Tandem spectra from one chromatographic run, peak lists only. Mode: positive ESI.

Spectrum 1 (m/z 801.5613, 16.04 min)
mass/charge	Abundance
203.1943	10.24
219.1227	100.00
219.8116	2.84
416.2430	2.78
523.2504	8.00
541.5812	2.36
559.9406	6.24
677.2942	3.13
717.0161	2.33
721.5612	2.40
728.3108	6.32
742.2261	2.36
745.0653	2.62
768.3069	3.33
769.3782	2.64
782.1276	6.31
783.4338	15.99
784.5117	37.72

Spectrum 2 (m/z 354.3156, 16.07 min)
mass/charge	Abundance
103.0633	71.00
175.1743	28.71
224.1229	6.92
253.1897	7.41
267.0275	35.25
268.9572	5.43
280.2330	12.62
282.2295	12.41
293.3654	7.39
294.1714	5.46
298.1495	6.21
308.2703	7.03
309.2441	15.34
312.3490	6.82
318.2379	12.23
322.1921	5.44
336.2316	100.00
337.2887	57.62

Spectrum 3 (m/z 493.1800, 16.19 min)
mass/charge	Abundance
147.1184	2.54
181.0280	3.01
189.1658	1.51
260.9952	30.15
305.0224	2.01
337.0272	10.97
369.1868	35.13
393.0908	57.96
437.1182	1.52
449.1536	100.00
493.1807	73.10

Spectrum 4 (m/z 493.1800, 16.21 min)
mass/charge	Abundance
337.0717	1.73
369.1754	100.00
370.0344	2.40
393.0969	90.72
436.4892	1.13
437.1066	22.62
449.1373	59.33
475.3434	1.93

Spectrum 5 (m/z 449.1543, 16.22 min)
mass/charge	Abundance
99.0274	7.01
117.0111	4.11
120.9833	5.56
133.1034	1.59
147.1185	13.75
161.1340	1.64
163.0168	2.17
165.0308	1.36
179.0496	5.97
189.1659	2.82
222.0552	1.35
243.0214	1.75
260.9949	96.73
313.1221	2.55
337.0271	43.46
393.0903	95.51
417.1477	1.85
449.1545	100.00

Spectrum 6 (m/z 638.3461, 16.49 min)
mass/charge	Abundance
181.0283	1.48
195.0372	1.31
313.1229	1.39
314.1286	1.22
337.0271	4.21
337.2010	1.12
338.0289	1.50
338.2145	1.19
343.2242	1.40
369.1836	3.86
370.1889	8.87
393.0899	7.07
394.0939	6.10
508.9543	1.12
525.1844	8.90
526.1883	26.56
581.2473	15.86
582.2518	100.00

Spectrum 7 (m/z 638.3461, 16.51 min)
mass/charge	Abundance
369.2663	1.83
370.2744	3.27
525.3419	1.72
526.3867	2.68
581.2749	14.43
582.3128	100.00
583.3550	5.89
596.3679	1.58
606.2734	4.48
620.4907	3.76
621.3588	13.79

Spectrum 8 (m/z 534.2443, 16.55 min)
mass/charge	Abundance
121.0662	22.51
122.0700	11.83
133.0873	100.00
134.0903	27.83
165.0924	41.19
166.0964	23.97
177.1136	30.66
178.1174	14.25
179.1188	12.59
210.1230	11.54
233.1924	18.31
234.1957	19.12
277.2188	30.81
278.2224	44.41
279.2254	30.54
404.2410	12.85
405.2447	22.75
517.3697	10.21

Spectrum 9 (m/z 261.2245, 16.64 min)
mass/charge	Abundance
147.0609	3.28
149.0883	5.58
151.1128	2.31
159.1593	4.76
161.1445	5.83
163.1411	11.61
173.1944	2.95
175.1924	4.31
177.1520	6.62
187.1603	4.40
189.2125	2.96
201.1716	2.60
205.2087	3.42
215.1737	3.71
219.2289	2.62
233.2546	10.80
243.2171	100.00
244.1401	3.45

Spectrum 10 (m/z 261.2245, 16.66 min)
mass/charge	Abundance
133.1221	2.49
135.1285	4.23
149.0757	6.67
159.1566	4.28
161.2090	4.63
163.2103	14.15
173.1850	4.09
175.1670	6.59
177.1925	10.34
179.1460	2.35
191.2110	2.45
201.1811	3.82
205.1806	5.02
215.2513	3.70
219.2099	2.92
233.2923	10.39
243.1979	100.00
243.9845	3.47

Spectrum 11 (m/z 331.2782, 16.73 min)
mass/charge	Abundance
177.0436	9.57
205.1847	9.39
219.1467	13.55
223.2093	10.05
231.1052	11.57
252.9931	46.70
255.0085	36.07
257.2101	12.35
259.2540	22.80
261.2799	10.40
271.2735	20.93
275.2637	23.71
289.3564	14.66
295.2473	20.00
303.3723	11.25
313.2254	100.00
314.3233	70.77
315.3263	29.56

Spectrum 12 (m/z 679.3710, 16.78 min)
mass/charge	Abundance
320.2317	29.49
352.3226	21.08
411.2910	19.74
427.5228	16.76
433.4956	44.84
439.3986	17.34
484.3921	28.56
514.5810	15.56
551.3655	29.23
596.9326	20.41
616.9670	15.15
619.6063	42.39
621.3715	68.04
623.4094	18.10
656.8480	34.74
661.4782	100.00
662.4307	74.90
670.8441	24.02

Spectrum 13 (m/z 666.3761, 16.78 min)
mass/charge	Abundance
215.1454	2.68
223.0543	3.01
243.1778	1.01
271.2084	7.17
279.1171	7.92
335.1805	11.07
433.1586	4.60
453.1270	6.22
509.1901	38.43
565.2533	16.10
621.3165	100.00

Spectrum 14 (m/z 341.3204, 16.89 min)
mass/charge	Abundance
227.1524	1.91
251.2363	2.14
253.1400	1.66
278.2210	4.28
279.2517	6.39
280.3415	1.85
281.2898	15.84
284.1918	2.33
285.1181	7.01
295.1538	1.63
296.2104	100.00
297.2245	2.55
299.1973	12.85
305.2669	1.69
309.1842	3.62
313.2715	2.74
323.2148	31.32
324.1917	12.43

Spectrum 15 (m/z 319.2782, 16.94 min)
mass/charge	Abundance
89.0636	4.85
111.0413	1.85
133.1418	6.96
151.0549	39.38
203.1792	2.87
245.2898	1.34
257.1880	8.83
259.1973	1.46
261.0909	1.37
263.1554	5.67
273.3154	2.33
274.2446	1.29
277.3421	1.66
287.1790	2.43
291.3002	3.03
301.2098	18.66
302.2823	7.14
319.2749	100.00

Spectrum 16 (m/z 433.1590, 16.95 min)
mass/charge	Abundance
91.0552	0.58
98.9853	1.87
133.1025	0.59
147.1184	9.55
151.0169	1.07
159.0222	0.50
159.0821	0.84
161.1342	1.05
163.0173	1.19
189.1656	1.80
215.1453	2.09
223.0542	2.85
226.9893	0.89
245.0000	17.96
279.1173	2.71
321.0320	7.31
377.0955	11.25
433.1585	100.00

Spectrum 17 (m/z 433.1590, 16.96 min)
mass/charge	Abundance
147.1298	2.01
158.9806	2.85
187.1102	2.02
193.0942	2.02
215.0762	9.97
222.9616	10.42
226.9319	3.09
244.9630	14.62
271.2225	2.49
279.0567	32.47
321.0009	43.68
322.9892	2.80
335.1222	6.00
377.0393	100.00
377.9964	1.61
387.3189	1.65
415.2200	5.77
416.2638	2.70

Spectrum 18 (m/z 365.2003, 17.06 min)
mass/charge	Abundance
194.9645	4.98
198.9700	3.37
266.9764	16.05
291.1677	5.55
293.2255	7.12
305.1447	6.13
309.0779	4.31
319.2832	8.88
320.2686	5.41
321.2685	4.22
329.2469	5.38
333.1402	4.19
337.2793	5.01
346.2443	3.27
347.2381	42.92
348.2498	8.07
349.1285	4.58
365.2032	100.00

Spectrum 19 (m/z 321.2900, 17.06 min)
mass/charge	Abundance
95.0656	14.54
122.1536	20.66
147.0228	28.14
148.0925	17.20
194.0618	16.34
223.0550	42.28
224.9547	17.15
233.1553	51.41
241.0634	27.60
261.1494	26.56
266.7874	16.90
289.2307	100.00
303.2332	25.34

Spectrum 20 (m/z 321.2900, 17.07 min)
mass/charge	Abundance
149.1130	2.43
151.0682	2.08
153.1074	2.13
169.1880	1.91
233.1731	4.75
247.1613	6.20
249.1358	2.89
261.0522	2.22
265.1563	7.45
275.2601	5.70
276.2373	100.00
277.2802	2.57
279.3054	2.29
285.2177	3.71
289.2399	8.07
293.1738	2.47
303.2178	37.79
304.2641	6.64

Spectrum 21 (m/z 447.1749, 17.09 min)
mass/charge	Abundance
146.9615	5.40
158.9662	5.71
176.9520	29.54
215.0683	14.58
223.0292	7.15
241.1082	27.32
258.9377	9.74
271.1597	16.52
279.0466	13.48
305.0482	4.29
331.1425	4.16
335.0449	60.40
361.0759	30.18
387.1408	6.06
391.0758	100.00
417.1029	47.29
418.1300	4.09
429.2224	5.85

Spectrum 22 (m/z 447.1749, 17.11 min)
mass/charge	Abundance
146.9506	6.16
159.0046	5.22
176.9929	27.91
185.1003	4.18
215.0615	13.11
222.9813	7.98
241.1059	29.17
258.9560	10.05
271.2190	12.95
279.0497	14.05
305.0052	4.80
331.0552	4.32
335.0461	54.44
361.0537	29.17
387.1089	4.91
391.0886	100.00
417.1412	47.36
429.2878	3.81

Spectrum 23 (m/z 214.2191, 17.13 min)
mass/charge	Abundance
100.1014	4.06
102.1119	23.01
109.0269	4.14
114.1534	12.42
116.1042	8.75
121.0945	5.05
130.0985	6.46
139.1255	3.89
144.1617	9.11
158.1186	62.40
163.1670	14.31
164.1725	3.52
168.1864	10.21
172.1556	8.23
178.1419	25.66
179.1685	5.02
196.1743	100.00
197.2208	41.89

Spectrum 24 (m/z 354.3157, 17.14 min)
mass/charge	Abundance
103.0765	100.00
211.1828	4.53
211.8845	5.58
285.0146	6.53
336.2714	8.50
337.9964	5.66
345.4167	7.24

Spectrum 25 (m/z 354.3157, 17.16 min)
mass/charge	Abundance
103.0342	69.92
175.1004	32.47
183.1133	4.64
184.0260	3.20
264.1462	3.49
267.0345	22.29
279.2526	18.21
280.0784	48.24
282.2133	5.51
298.0157	30.59
309.2798	9.70
312.2046	4.21
318.3515	17.94
319.2672	4.59
322.2905	5.91
336.2207	100.00
337.2710	61.77
354.3185	11.41

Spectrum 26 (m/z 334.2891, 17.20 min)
mass/charge	Abundance
159.0823	31.33
223.0553	26.06
241.0647	15.35
259.1239	9.94
278.2146	48.98
299.2402	12.90
305.0356	21.69
316.2645	24.34
317.2498	100.00

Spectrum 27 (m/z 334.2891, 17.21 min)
mass/charge	Abundance
151.1522	7.03
177.1487	6.59
193.9860	6.42
222.1801	6.76
223.1024	35.61
241.1179	10.46
278.2480	35.20
279.1061	16.98
280.3066	56.17
281.2833	8.05
287.1121	6.43
298.3398	15.77
299.2305	13.51
302.3097	16.57
304.9737	22.65
306.3210	17.68
316.2424	92.01
317.2179	100.00

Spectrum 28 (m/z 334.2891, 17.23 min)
mass/charge	Abundance
172.1257	8.42
217.9905	8.57
221.2256	8.20
222.9717	35.55
261.2125	7.96
278.1758	21.39
279.0456	10.37
280.2753	83.81
287.3337	7.61
288.2941	12.96
289.2380	12.50
296.2572	7.96
298.2387	26.83
302.2338	7.91
305.0791	46.16
306.2567	17.16
316.2361	70.20
317.2309	100.00

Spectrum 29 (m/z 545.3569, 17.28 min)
mass/charge	Abundance
124.9761	11.79
267.2103	13.96
297.2615	17.20
385.4453	20.02
455.2000	14.56
481.5564	11.32
485.4921	14.07
486.2894	17.21
487.3030	18.27
489.3515	36.55
499.5818	13.17
509.7828	32.67
510.8343	15.77
515.0707	100.00
516.1124	13.16
527.3315	58.25
528.5497	30.83
529.2914	26.90

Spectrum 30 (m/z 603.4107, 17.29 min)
mass/charge	Abundance
95.8575	22.09
116.1079	36.76
194.7846	22.42
221.1113	25.99
227.9940	23.70
260.9873	26.18
402.4836	25.76
413.9478	32.39
520.1296	24.24
545.2015	32.48
547.1811	100.00
561.2286	95.11

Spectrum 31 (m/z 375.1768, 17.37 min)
mass/charge	Abundance
263.0500	43.33
319.1133	100.00
375.1765	69.82

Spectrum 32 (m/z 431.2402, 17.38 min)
mass/charge	Abundance
263.0497	15.41
319.1130	69.38
375.1764	100.00
431.2397	1.11

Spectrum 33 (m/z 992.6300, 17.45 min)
mass/charge	Abundance
367.4499	34.81
375.2739	100.00
385.4276	28.93
431.1101	68.07
487.5574	77.54
934.4139	11.24

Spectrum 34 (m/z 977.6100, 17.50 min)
mass/charge	Abundance
319.1942	8.11
320.0599	11.24
321.0595	12.65
375.1599	29.47
376.1696	63.23
377.1920	60.06
378.2169	30.91
431.2830	13.26
432.3346	37.38
433.2686	51.86
434.2145	27.83
435.2002	10.74
487.2886	21.29
488.3488	75.93
489.3364	100.00
490.2993	71.58
491.2950	30.44
921.4303	25.07

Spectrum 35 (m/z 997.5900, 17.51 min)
mass/charge	Abundance
509.2876	58.40
510.2997	100.00
511.2982	55.08
941.6206	1.14

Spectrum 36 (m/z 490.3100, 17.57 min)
mass/charge	Abundance
375.3341	1.11
377.1503	7.86
378.2436	10.74
432.3787	3.56
433.2406	38.28
434.2619	100.00
435.2468	1.52

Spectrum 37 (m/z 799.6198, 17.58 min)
mass/charge	Abundance
231.1289	13.55
259.2972	9.57
277.2338	8.48
278.1552	26.68
295.3277	28.93
312.1309	73.68
313.3052	100.00
356.4422	19.87
487.3273	45.29
495.2976	12.54
611.6167	12.89
639.2942	8.42
649.1288	13.29
720.4987	10.89
743.5846	26.22
765.4160	22.88
781.4883	59.96
782.2230	23.57

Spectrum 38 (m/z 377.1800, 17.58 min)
mass/charge	Abundance
263.0497	11.40
264.0530	39.60
265.0552	45.56
319.1136	4.63
320.1162	38.84
321.1186	100.00
377.1821	50.34

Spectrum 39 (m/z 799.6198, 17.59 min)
mass/charge	Abundance
312.2787	66.55
313.2853	100.00
375.0571	12.07
431.3989	18.86
432.2489	18.31
480.4595	12.34
487.3394	42.14
488.2838	39.77
539.8816	16.83
547.3641	5.33
688.4156	5.35
693.3717	8.40
709.5779	7.14
738.3651	6.60
743.2118	7.21
763.4880	8.75
781.8856	42.16
782.4886	21.48

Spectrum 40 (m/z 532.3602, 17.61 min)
mass/charge	Abundance
319.1136	3.27
375.1764	96.92
431.2395	100.00
487.3026	45.70
532.3610	8.32

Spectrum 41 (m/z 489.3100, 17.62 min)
mass/charge	Abundance
375.1718	1.12
376.1500	6.37
377.1486	10.71
431.2711	2.74
432.2557	29.37
433.2260	100.00

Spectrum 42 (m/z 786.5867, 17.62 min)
mass/charge	Abundance
95.0867	2.55
142.9408	1.86
184.0755	6.88
242.2036	2.49
247.2448	5.80
265.2548	11.05
282.2824	100.00
285.2186	2.15
319.1118	4.44
375.1777	54.35
415.1858	2.49
429.2075	1.84
431.2405	33.35
487.3040	6.53
640.5712	2.35
657.5192	2.24
661.2165	2.09
754.8526	1.96

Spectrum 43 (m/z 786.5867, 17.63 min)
mass/charge	Abundance
247.2225	4.10
265.2355	5.46
282.2834	100.00
300.2227	50.44
301.2515	1.57
431.3303	2.30
487.2962	11.95
768.6460	6.82

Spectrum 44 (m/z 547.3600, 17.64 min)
mass/charge	Abundance
418.0669	2.66
431.6844	3.52
487.2378	100.00
488.2901	33.28
503.0779	1.07
505.2881	2.03
529.3547	6.18
530.3710	1.20
531.2300	1.70

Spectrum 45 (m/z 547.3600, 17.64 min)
mass/charge	Abundance
131.0786	1.34
232.2565	1.24
377.2415	1.86
379.1900	1.70
431.2459	4.52
432.1461	1.41
433.2760	2.69
435.1987	1.18
436.2803	2.97
487.3157	100.00
488.3874	35.67
489.2382	1.36
491.1262	2.55
501.5182	1.55
504.2340	2.12
516.1005	2.04
529.3145	2.15
530.5577	1.27

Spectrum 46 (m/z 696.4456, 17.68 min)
mass/charge	Abundance
115.9144	7.42
147.1168	6.25
182.1552	7.99
210.1517	8.91
263.0369	5.69
278.8605	5.80
278.9744	6.00
375.1731	100.00
431.2400	49.27
440.0155	6.50
471.2660	9.53
504.3251	7.24
544.7905	6.73
605.3572	6.82
624.5321	5.76
643.7844	5.77
661.4067	11.59
696.4536	9.75

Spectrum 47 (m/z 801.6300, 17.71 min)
mass/charge	Abundance
203.1448	5.87
219.0852	100.00
312.1123	6.05
313.3445	7.38
490.2952	3.94
514.3958	4.20
689.4318	22.06
696.3588	4.28
703.0559	3.47
727.7821	9.36
728.4645	8.17
745.5571	38.65
746.2941	24.87
759.2063	3.66
765.7148	6.29
783.7469	39.70
784.6444	37.50
792.9323	4.32

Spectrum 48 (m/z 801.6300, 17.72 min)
mass/charge	Abundance
203.2132	7.08
219.1223	100.00
313.3072	3.64
314.3164	8.87
315.2493	5.15
409.4242	3.97
487.4460	5.45
560.4197	5.78
664.0404	5.11
686.4150	4.06
714.1938	4.24
728.4962	9.54
745.4221	34.50
746.3712	13.17
759.4680	7.19
760.3696	4.02
783.8562	22.42
784.5961	27.25

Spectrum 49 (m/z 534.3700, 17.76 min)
mass/charge	Abundance
376.1866	1.47
431.3036	5.07
432.2533	26.32
433.2422	15.58
487.5357	14.04
488.3398	100.00
489.3181	74.90
490.1587	1.35

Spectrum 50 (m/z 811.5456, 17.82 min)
mass/charge	Abundance
184.0747	1.17
212.1690	1.21
277.2190	1.43
290.2143	7.21
319.1120	4.84
375.1761	100.00
376.1617	1.10
415.1975	1.00
431.2388	59.91
487.3026	10.96

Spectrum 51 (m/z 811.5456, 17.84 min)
mass/charge	Abundance
262.2173	1.11
277.1429	3.56
289.2921	1.92
290.1593	16.32
294.1548	6.29
307.1941	4.45
325.1576	31.10
325.7816	1.15
375.1302	12.89
431.2487	28.56
487.2570	100.00
488.1176	1.57

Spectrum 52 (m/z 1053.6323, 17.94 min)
mass/charge	Abundance
509.2811	14.20
567.1110	21.36
586.3829	16.59
683.2729	100.00
684.2242	21.41
837.5981	9.45
977.2686	5.40
995.6665	39.40
998.4983	38.82
1035.6973	6.39

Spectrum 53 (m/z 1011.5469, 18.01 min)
mass/charge	Abundance
509.3437	0.77
899.5752	1.39
955.5223	45.09
956.5571	4.46
1011.5511	100.00

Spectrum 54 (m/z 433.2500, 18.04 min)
mass/charge	Abundance
215.1134	1.78
222.9865	1.90
244.9384	2.32
279.1474	6.65
320.9962	11.24
322.8980	2.06
375.2077	2.40
376.1747	24.73
377.1410	100.00
378.0392	1.39

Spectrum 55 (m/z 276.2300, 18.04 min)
mass/charge	Abundance
97.0659	8.26
105.0711	63.04
114.0926	25.56
117.0712	6.01
119.0868	5.28
125.1339	3.72
147.1183	2.67
157.1029	7.59
159.1186	7.31
161.1342	7.56
171.1186	22.83
173.1344	12.46
175.1140	8.73
175.1499	100.00
185.1344	3.69
192.1402	8.98
241.1978	67.14
259.2083	60.30

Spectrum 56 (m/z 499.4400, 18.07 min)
mass/charge	Abundance
177.1400	4.64
310.3403	6.77
328.4070	5.25
333.2528	9.31
378.9237	7.64
419.3279	10.27
425.4007	24.29
440.2238	7.05
443.2590	76.22
444.5297	15.88
453.4859	7.15
457.2891	7.17
463.3722	21.23
471.4436	4.81
481.4062	100.00
482.4030	25.46
483.2274	9.53
491.1190	12.43

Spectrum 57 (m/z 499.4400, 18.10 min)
mass/charge	Abundance
205.2024	3.52
291.2349	5.15
314.3499	9.50
387.3216	6.10
395.3990	4.01
419.3428	7.65
425.2678	10.47
435.3034	5.66
443.2410	54.00
444.3080	10.63
445.5289	6.21
464.2372	8.33
467.5232	8.26
471.2423	8.06
480.1384	3.94
481.4094	100.00
482.4108	26.73
491.0962	20.56

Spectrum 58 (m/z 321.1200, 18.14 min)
mass/charge	Abundance
263.0503	5.12
264.0530	35.62
265.0552	97.07
321.1187	100.00

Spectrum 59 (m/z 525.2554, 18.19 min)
mass/charge	Abundance
143.9831	7.87
148.9833	4.77
181.0690	5.90
411.3503	5.14
453.3906	8.67
469.1659	100.00
470.0954	15.95
471.7329	4.68
478.3521	7.38
482.5160	4.69
489.3439	7.69
507.4153	38.83
508.2651	11.61
513.3709	13.27
516.8083	10.29
518.1747	7.74

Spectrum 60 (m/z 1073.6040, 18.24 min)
mass/charge	Abundance
453.2017	1.41
509.3295	20.46
568.1019	2.99
569.9102	3.96
587.3545	100.00
588.3755	4.79
727.4684	1.26
962.8448	1.34
1030.5463	2.77
1038.4615	4.70
1055.6913	3.00
1056.6329	2.11

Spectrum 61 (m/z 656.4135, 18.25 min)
mass/charge	Abundance
107.0866	6.19
125.0973	4.74
135.0818	9.85
153.0926	13.06
170.1193	22.12
319.1127	7.25
375.1759	100.00
431.2389	52.78
435.1765	3.85
487.3019	13.77
491.2394	5.20
509.2507	5.34
547.3033	2.64
565.3134	8.65
583.3240	3.61
621.3767	6.21
639.3883	5.46
656.4125	3.45

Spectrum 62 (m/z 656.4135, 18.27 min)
mass/charge	Abundance
153.0852	1.07
170.0673	9.35
375.1653	10.88
431.2112	28.05
487.2908	71.14
488.2690	1.28
491.2624	1.52
509.3130	1.07
547.2695	4.31
565.4932	2.52
583.4528	4.21
600.3870	17.14
603.4866	2.70
621.3484	22.58
638.4518	13.89
639.4068	100.00
640.3792	2.46

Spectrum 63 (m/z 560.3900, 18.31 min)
mass/charge	Abundance
375.2265	1.52
417.2324	1.62
431.2198	11.47
487.3240	100.00
488.1713	1.10
505.1275	1.64
525.3671	1.88
542.4478	4.11
543.2963	16.37

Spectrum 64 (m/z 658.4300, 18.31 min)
mass/charge	Abundance
135.0818	10.75
136.0855	7.28
153.0927	14.37
155.1081	11.56
170.1200	16.17
171.1234	8.79
172.1348	24.63
319.1122	13.68
375.1758	100.00
376.1794	69.68
377.1811	42.97
431.2378	43.19
432.2418	30.42
433.2451	29.37
487.3041	5.64
489.3126	6.62
567.3201	9.02
623.3805	10.22

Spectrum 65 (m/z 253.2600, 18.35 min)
mass/charge	Abundance
95.1245	15.43
97.0771	17.75
127.1681	1.41
138.9898	2.96
141.0769	58.84
169.1268	5.20
175.0668	1.19
177.0125	1.18
179.1950	7.76
181.2146	2.65
193.1287	2.58
197.2019	6.22
207.2239	2.03
211.1584	3.85
217.2049	2.33
221.1612	1.68
235.2108	100.00
236.0095	1.63

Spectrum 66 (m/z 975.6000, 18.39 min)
mass/charge	Abundance
263.0347	6.68
264.1227	2.39
319.0623	9.19
320.1368	9.64
321.0008	1.90
375.1532	55.08
376.2178	57.03
377.2499	19.18
431.1953	35.62
432.2039	53.12
433.2375	24.00
434.0247	1.28
487.2413	71.78
488.2876	100.00
489.3134	66.46
490.1084	1.85
919.2875	1.68

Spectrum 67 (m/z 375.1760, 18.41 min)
mass/charge	Abundance
263.0497	41.46
319.1127	100.00
375.1759	68.36

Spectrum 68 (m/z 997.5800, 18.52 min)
mass/charge	Abundance
509.3041	71.44
510.3120	100.00
511.2708	62.26
512.3929	1.38

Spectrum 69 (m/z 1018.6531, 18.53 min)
mass/charge	Abundance
351.6715	1.69
510.3744	2.82
511.2690	1.43
531.2449	78.81
532.3030	100.00
533.1636	3.00
906.4122	1.07
941.5770	1.08
962.3262	2.24
980.3330	1.18

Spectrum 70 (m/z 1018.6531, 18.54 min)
mass/charge	Abundance
251.0462	2.05
531.2402	95.17
532.2450	100.00
533.4469	4.29
605.4308	2.29
838.3966	1.56
957.0394	2.01
963.3961	3.46

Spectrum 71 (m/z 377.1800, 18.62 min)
mass/charge	Abundance
263.0289	1.78
264.0388	3.13
319.1147	23.62
320.0798	100.00
321.0735	33.57

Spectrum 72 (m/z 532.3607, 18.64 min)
mass/charge	Abundance
319.1133	2.96
375.1759	96.83
431.2390	100.00
487.3019	43.60
532.3607	8.84

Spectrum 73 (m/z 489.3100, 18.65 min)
mass/charge	Abundance
375.1811	1.23
376.1616	6.51
377.1364	12.11
431.1863	2.18
432.2511	31.15
433.2043	100.00
433.9521	4.65

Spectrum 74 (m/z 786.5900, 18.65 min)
mass/charge	Abundance
97.1022	3.12
183.0682	3.05
184.0750	13.62
200.8697	3.03
220.8108	2.71
230.7454	3.02
236.9318	2.94
247.2449	7.64
265.2560	11.54
282.2820	100.00
319.1133	5.83
338.8795	3.30
373.1474	3.06
375.1756	82.03
376.1692	4.16
431.2373	64.45
487.3033	7.40
542.5148	2.80

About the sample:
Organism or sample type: Mus musculus
Mass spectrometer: LTQ Orbitrap Velos
Preparation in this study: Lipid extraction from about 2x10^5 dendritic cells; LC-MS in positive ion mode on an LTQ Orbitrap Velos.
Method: lipidomics, positive mode, LTQ Orbitrap Velos
Material: dendritic cells
Treatment: West Nile virus wild type (WNV-NY)
Time: 12 h
Study: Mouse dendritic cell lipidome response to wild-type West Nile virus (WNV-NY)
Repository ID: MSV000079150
